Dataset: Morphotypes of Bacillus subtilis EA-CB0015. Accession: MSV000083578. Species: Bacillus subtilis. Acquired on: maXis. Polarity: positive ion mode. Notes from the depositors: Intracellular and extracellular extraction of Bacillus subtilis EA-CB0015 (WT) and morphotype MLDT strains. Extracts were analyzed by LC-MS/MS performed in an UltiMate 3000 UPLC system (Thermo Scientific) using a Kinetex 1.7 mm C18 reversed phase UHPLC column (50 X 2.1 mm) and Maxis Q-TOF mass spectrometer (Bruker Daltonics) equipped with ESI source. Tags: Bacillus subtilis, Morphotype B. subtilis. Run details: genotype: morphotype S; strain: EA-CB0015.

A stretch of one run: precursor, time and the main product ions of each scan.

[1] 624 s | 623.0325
m/z	norm. int.
245.9367	166
277.1370	142
292.9192	151
331.9548	334
351.9637	172
393.9672	400
413.9720	360
415.9747	252
455.9866	435
475.9893	409
477.9901	796
540.0067	1000
558.0194	378
623.0357	953

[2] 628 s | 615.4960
m/z	norm. int.
245.1057	15
361.1984	24
363.2128	45
473.3600	15
556.4136	12
613.4800	587
613.5761	13
615.4958	1000

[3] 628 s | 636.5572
m/z	norm. int.
164.1147	74
189.0894	57
191.1069	246
192.1152	68
193.1182	94
209.1188	78
211.1397	61
247.1555	67
277.1721	85
461.3934	88
517.4603	1000
518.4603	466
519.4680	201
634.5102	63

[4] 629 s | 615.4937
m/z	norm. int.
181.0835	32
183.0161	11
237.1126	18
245.1140	11
299.2558	12
361.1987	14
363.2094	23
455.3836	58
456.3701	13
537.4822	13
557.4233	27
613.0351	13
613.4808	455
615.4956	1000

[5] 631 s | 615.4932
m/z	norm. int.
116.0764	15
139.1141	20
181.0854	53
195.1012	18
219.0945	28
361.1934	31
363.2179	21
455.3864	126
456.3817	73
557.4146	19
613.2922	22
613.3576	33
613.4776	584
615.4940	1000

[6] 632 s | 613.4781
m/z	norm. int.
121.0660	40
181.0851	103
237.1147	42
245.1124	54
259.1308	30
310.3079	54
335.1785	29
361.2008	54
363.2139	35
455.3808	169
456.3850	97
539.4412	51
556.4013	81
613.4774	1000

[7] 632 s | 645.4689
m/z	norm. int.
101.0745	59
137.1343	59
147.1212	34
175.1526	38
210.0738	39
213.0882	58
225.0909	123
237.1097	38
249.1263	46
301.2023	46
577.4770	1000
578.4822	299
579.4798	90
597.5079	37

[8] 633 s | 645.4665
m/z	norm. int.
107.0897	35
121.0657	35
132.9992	28
183.0856	34
187.0683	63
223.1002	41
287.1939	52
301.2083	30
317.1904	32
577.4183	82
577.4801	1000
578.4786	266
579.4899	119
643.5165	28

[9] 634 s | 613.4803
m/z	norm. int.
138.0670	27
167.0989	28
181.0835	36
245.1130	35
259.1281	42
273.1397	39
317.1707	33
455.3782	35
456.3955	58
499.3745	51
537.4836	47
585.4522	90
586.4495	96
613.4815	1000

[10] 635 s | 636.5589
m/z	norm. int.
127.0746	41
165.0928	1000
166.0938	97
181.0914	44
191.1050	62
193.0845	152
211.0958	346
212.0917	66
229.1519	109
248.1723	43
311.1836	64
518.4683	81
622.0388	55
634.3762	50

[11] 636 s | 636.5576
m/z	norm. int.
165.0916	1000
166.0955	92
173.0931	68
181.0808	87
183.0997	86
191.1090	81
209.1125	82
211.0983	498
212.1065	142
237.1149	83
275.1656	95
311.1862	75
361.2098	66
517.4564	75

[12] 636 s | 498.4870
m/z	norm. int.
123.0469	114
137.0563	55
141.0179	61
225.0756	58
249.1497	63
256.2616	1000
257.2703	243
258.2685	72
269.2451	998
270.2476	217
274.2742	182
275.2716	59
297.2634	63
498.4884	266
